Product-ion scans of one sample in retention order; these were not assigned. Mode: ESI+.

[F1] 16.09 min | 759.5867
267.003 (15) 281.015 (33) 282.146 (19)
283.167 (15) 299.063 (24) 341.129 (16)
369.224 (17) 413.259 (15) 429.192 (19)
430.143 (35) 439.388 (14) 487.422 (14)
503.287 (34) 504.213 (31) 517.377 (16)
555.209 (26) 571.356 (23) 573.487 (21)
585.386 (20) 629.388 (80) 645.697 (14)
671.463 (13) 683.559 (15) 685.553 (18)
697.633 (21) 698.709 (13) 699.663 (88)
700.601 (100) 701.519 (55) 713.579 (14)
715.312 (26) 723.577 (15) 724.593 (31)
730.004 (28) 741.607 (81) 742.649 (44)

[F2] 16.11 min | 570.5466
135.124 (9) 149.109 (6) 225.200 (45)
254.317 (17) 271.327 (8) 272.303 (100)
328.354 (18) 496.657 (14) 514.552 (5)
553.490 (6)

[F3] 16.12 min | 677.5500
184.073 (100) 185.077 (29) 186.078 (14)

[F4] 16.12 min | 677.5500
184.035 (100) 185.038 (30) 186.064 (12)
658.724 (5) 659.589 (12)

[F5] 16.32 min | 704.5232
184.089 (100) 185.049 (19) 186.037 (10)
685.633 (10)

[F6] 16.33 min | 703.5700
184.083 (100) 185.022 (20) 186.059 (4)
684.669 (12) 685.663 (6)

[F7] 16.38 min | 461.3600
85.097 (14) 99.075 (15) 141.093 (30)
155.156 (18) 289.063 (36) 303.078 (29)
307.168 (13) 321.196 (10) 373.389 (3)
401.330 (6) 403.357 (17) 411.346 (8)
429.350 (100) 443.363 (12) 444.320 (3)

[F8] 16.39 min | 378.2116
83.008 (10) 99.051 (61) 101.072 (35)
109.149 (15) 113.145 (43) 115.126 (58)
123.071 (26) 125.084 (10) 129.074 (8)
135.096 (8) 137.124 (13) 139.141 (10)
141.092 (31) 142.165 (11) 151.171 (14)
153.016 (11) 155.155 (15) 157.154 (44)
159.173 (14) 171.195 (10) 177.079 (13)
231.098 (15) 248.120 (44) 261.228 (7)
289.264 (12) 290.259 (11) 311.244 (8)
315.278 (8) 318.191 (57) 320.278 (8)
336.023 (8) 342.401 (10) 343.261 (28)
360.309 (99) 361.206 (100) 369.102 (27)

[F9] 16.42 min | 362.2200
97.107 (14) 99.113 (24) 111.090 (7)
113.032 (15) 115.061 (8) 123.070 (10)
126.987 (4) 132.174 (6) 133.066 (3)
137.118 (5) 139.111 (6) 141.146 (7)
153.111 (4) 157.079 (14) 171.156 (4)
181.192 (4) 191.142 (4) 215.180 (6)
231.239 (6) 232.209 (6) 233.757 (5)
240.203 (4) 243.001 (15) 250.284 (4)
260.266 (3) 302.232 (5) 320.260 (4)
326.236 (3) 327.255 (15) 344.391 (34)
345.183 (100)

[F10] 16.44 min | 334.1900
99.082 (18) 101.128 (40) 109.131 (16)
111.149 (16) 113.060 (26) 115.093 (27)
122.162 (7) 123.050 (20) 139.111 (8)
141.056 (10) 145.029 (8) 147.140 (5)
149.035 (18) 157.184 (28) 167.147 (18)
169.131 (34) 171.104 (32) 179.130 (9)
202.247 (8) 203.804 (26) 206.044 (5)
215.230 (46) 216.102 (5) 220.211 (5)
236.107 (6) 257.171 (11) 271.202 (5)
274.129 (16) 277.901 (9) 283.191 (6)
288.358 (5) 298.171 (9) 299.251 (23)
306.316 (11) 316.239 (85) 317.242 (100)

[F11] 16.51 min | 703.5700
184.030 (100) 185.034 (25) 186.047 (7)
684.608 (8) 685.569 (11)

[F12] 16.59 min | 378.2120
95.088 (8) 97.130 (40) 99.095 (61)
113.120 (57) 115.101 (58) 117.049 (9)
123.119 (27) 125.074 (7) 131.021 (8)
139.137 (9) 141.093 (34) 142.101 (19)
155.184 (8) 157.121 (22) 171.164 (19)
173.080 (8) 193.213 (7) 195.033 (10)
237.265 (8) 246.252 (9) 247.132 (10)
248.191 (32) 282.291 (7) 296.920 (9)
301.124 (9) 311.258 (7) 315.224 (14)
318.313 (29) 319.296 (9) 320.354 (12)
334.251 (8) 342.165 (7) 343.236 (19)
346.416 (7) 360.318 (100) 361.266 (85)

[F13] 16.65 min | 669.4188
251.067 (20) 253.303 (19) 283.297 (83)
295.109 (24) 307.169 (17) 309.236 (18)
311.364 (100) 325.357 (20) 351.303 (25)
353.172 (22) 365.287 (20) 367.143 (24)
369.159 (20) 381.228 (25) 409.061 (36)
423.143 (25) 425.355 (38) 437.356 (25)
469.460 (17) 479.353 (19) 481.240 (28)
483.268 (17) 495.394 (20) 537.248 (22)
539.348 (98) 555.461 (19) 581.511 (45)
593.503 (30) 595.437 (34) 609.432 (77)
610.749 (18) 611.396 (89) 633.618 (20)
650.841 (18) 651.539 (83) 652.538 (18)

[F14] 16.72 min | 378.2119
83.107 (12) 93.129 (12) 99.036 (60)
101.063 (32) 111.117 (23) 113.130 (34)
115.141 (43) 125.072 (8) 131.087 (6)
135.160 (10) 141.101 (34) 142.071 (17)
155.130 (12) 157.111 (37) 159.141 (7)
171.197 (9) 191.160 (8) 195.111 (10)
196.201 (7) 215.036 (11) 220.071 (7)
231.087 (17) 248.278 (23) 266.194 (9)
290.238 (9) 295.019 (6) 311.315 (6)
318.211 (25) 319.273 (10) 325.212 (7)
327.078 (8) 342.332 (8) 343.179 (13)
359.409 (30) 360.256 (100) 361.167 (91)

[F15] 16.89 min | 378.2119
85.097 (12) 93.051 (6) 97.117 (32)
99.085 (55) 113.145 (26) 115.130 (50)
123.111 (29) 125.157 (12) 127.066 (5)
131.166 (7) 139.114 (7) 141.059 (37)
142.127 (11) 155.160 (9) 157.059 (35)
159.065 (10) 171.147 (12) 191.203 (5)
193.190 (5) 235.147 (5) 248.217 (33)
289.261 (8) 290.305 (10) 311.259 (5)
318.241 (36) 319.221 (10) 320.220 (11)
321.367 (6) 327.270 (7) 331.200 (9)
342.337 (15) 343.349 (31) 359.375 (10)
360.305 (100) 361.216 (63) 363.365 (8)

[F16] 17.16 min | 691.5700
125.000 (3) 184.073 (100) 185.077 (27)
186.078 (11)

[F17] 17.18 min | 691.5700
184.008 (100) 185.039 (28) 186.023 (9)
592.537 (5) 593.590 (6) 672.624 (5)
673.594 (12)

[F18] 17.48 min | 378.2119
85.086 (10) 93.122 (6) 97.131 (31)
101.108 (18) 111.090 (15) 113.136 (33)
115.130 (38) 123.131 (33) 125.155 (6)
131.168 (6) 137.114 (10) 139.063 (7)
141.108 (27) 142.142 (16) 155.184 (16)
157.080 (30) 181.225 (8) 195.219 (14)
231.185 (8) 247.149 (6) 248.153 (35)
289.238 (6) 290.282 (9) 294.822 (6)
301.192 (14) 311.193 (6) 317.989 (31)
320.313 (8) 333.224 (6) 342.161 (9)
343.200 (21) 360.347 (100) 361.299 (66)
362.684 (6) 363.349 (6) 368.945 (21)

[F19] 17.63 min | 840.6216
502.280 (9) 655.621 (14) 657.463 (7)
710.406 (4) 777.990 (3) 780.621 (10)
781.692 (8) 782.735 (100) 804.646 (5)
805.830 (6) 822.784 (7)

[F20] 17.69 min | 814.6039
91.054 (5) 95.087 (6) 100.023 (4)
105.069 (6) 107.112 (5) 119.084 (7)
120.006 (5) 184.073 (100) 203.179 (6)
251.766 (5) 341.306 (11) 342.308 (18)
375.390 (4) 384.234 (5) 502.329 (41)
503.333 (13) 629.540 (25) 656.549 (5)
673.521 (7) 758.675 (5) 779.729 (5)
788.175 (5) 814.594 (35)

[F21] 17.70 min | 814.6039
502.503 (8) 503.486 (3) 544.407 (7)
627.609 (13) 628.688 (14) 629.644 (100)
672.943 (5) 673.703 (16) 674.779 (5)
754.606 (10) 755.709 (8) 756.666 (57)
779.451 (5) 782.654 (3) 796.531 (6)
797.651 (7)

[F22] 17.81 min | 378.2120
85.095 (9) 99.048 (75) 109.109 (11)
113.098 (40) 115.108 (47) 137.183 (17)
139.149 (6) 143.079 (7) 155.067 (20)
157.093 (46) 159.186 (9) 163.129 (7)
171.197 (10) 185.119 (6) 191.220 (10)
195.248 (12) 196.173 (8) 217.067 (6)
231.063 (14) 236.991 (6) 248.224 (20)
258.101 (6) 290.252 (6) 295.286 (8)
304.309 (6) 314.235 (7) 315.184 (7)
318.307 (35) 320.303 (12) 327.313 (11)
332.402 (8) 342.280 (11) 343.265 (18)
360.377 (100) 361.194 (92) 368.716 (12)

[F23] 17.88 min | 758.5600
184.068 (100) 185.044 (23) 186.043 (7)

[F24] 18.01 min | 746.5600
184.061 (100) 185.041 (23) 186.021 (7)
621.644 (4) 622.531 (9)

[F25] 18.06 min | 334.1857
95.101 (4) 97.132 (20) 99.062 (13)
109.071 (13) 111.051 (4) 113.093 (16)
115.043 (14) 123.094 (14) 125.101 (6)
127.049 (6) 131.130 (6) 141.170 (5)
149.094 (7) 155.158 (6) 157.157 (13)
169.107 (22) 171.073 (23) 183.124 (13)
187.031 (5) 188.132 (4) 204.155 (11)
215.167 (37) 219.184 (6) 220.112 (5)
241.062 (4) 259.255 (6) 271.323 (5)
272.997 (5) 274.251 (7) 280.249 (4)
288.260 (6) 298.244 (7) 299.130 (16)
306.319 (10) 316.349 (100) 317.253 (75)

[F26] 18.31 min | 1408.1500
703.752 (86) 704.641 (100) 705.589 (19)
717.640 (4) 718.681 (4) 886.797 (58)
887.741 (80) 888.685 (19)

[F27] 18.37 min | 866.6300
801.308 (4) 806.758 (4) 807.766 (30)
808.638 (100) 828.623 (22) 829.677 (6)
848.721 (8)

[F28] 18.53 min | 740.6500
184.048 (100) 185.041 (21) 186.068 (6)
710.889 (33) 721.838 (8) 722.770 (10)

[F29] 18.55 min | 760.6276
146.982 (11) 577.563 (100) 701.556 (50)
760.629 (4)

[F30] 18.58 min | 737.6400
184.039 (100) 719.668 (13)

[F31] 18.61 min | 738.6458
184.058 (100) 185.039 (13) 720.736 (3)
721.759 (12)

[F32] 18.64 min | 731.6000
184.073 (100) 185.077 (22) 186.078 (10)

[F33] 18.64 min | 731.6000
184.101 (100) 185.084 (29) 186.085 (12)
682.218 (4) 713.816 (17)

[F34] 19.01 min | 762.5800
125.000 (4) 184.073 (100) 185.077 (43)
186.078 (46) 187.081 (10)

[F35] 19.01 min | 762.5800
184.058 (100) 185.062 (52) 186.090 (56)
187.032 (14)

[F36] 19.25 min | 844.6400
99.900 (4) 102.003 (4) 120.131 (5)
122.906 (4) 142.996 (5) 146.982 (29)
184.073 (100) 186.992 (5) 189.116 (5)
197.985 (5) 210.062 (4) 271.244 (4)
285.861 (4) 345.095 (4) 347.975 (5)
361.744 (4) 422.998 (4) 502.328 (15)
504.339 (9) 600.299 (6) 601.519 (15)
623.494 (18) 630.147 (4) 633.677 (4)
659.515 (6) 661.512 (21) 747.479 (5)
822.528 (13)

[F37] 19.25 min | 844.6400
184.138 (4) 502.597 (4) 661.658 (4)
773.720 (5) 784.674 (10) 785.631 (84)
786.688 (90) 806.714 (100) 807.703 (30)
826.558 (3) 844.648 (23)

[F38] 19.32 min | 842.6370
146.982 (42) 184.073 (36) 285.905 (3)
502.328 (4) 513.240 (3) 637.519 (18)
659.502 (100) 664.916 (3) 783.491 (12)
812.922 (4)

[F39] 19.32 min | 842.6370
659.578 (12) 783.526 (100) 784.665 (32)

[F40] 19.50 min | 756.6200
184.073 (100) 185.077 (33) 186.078 (23)
756.623 (5)

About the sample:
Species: Homo sapiens
Acquired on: LTQ Velos ETD
Preparation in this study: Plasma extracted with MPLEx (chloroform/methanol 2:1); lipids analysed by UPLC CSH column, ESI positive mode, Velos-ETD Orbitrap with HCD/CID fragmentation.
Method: LC-MS/MS lipidomics, positive mode
Material: blood plasma
Study: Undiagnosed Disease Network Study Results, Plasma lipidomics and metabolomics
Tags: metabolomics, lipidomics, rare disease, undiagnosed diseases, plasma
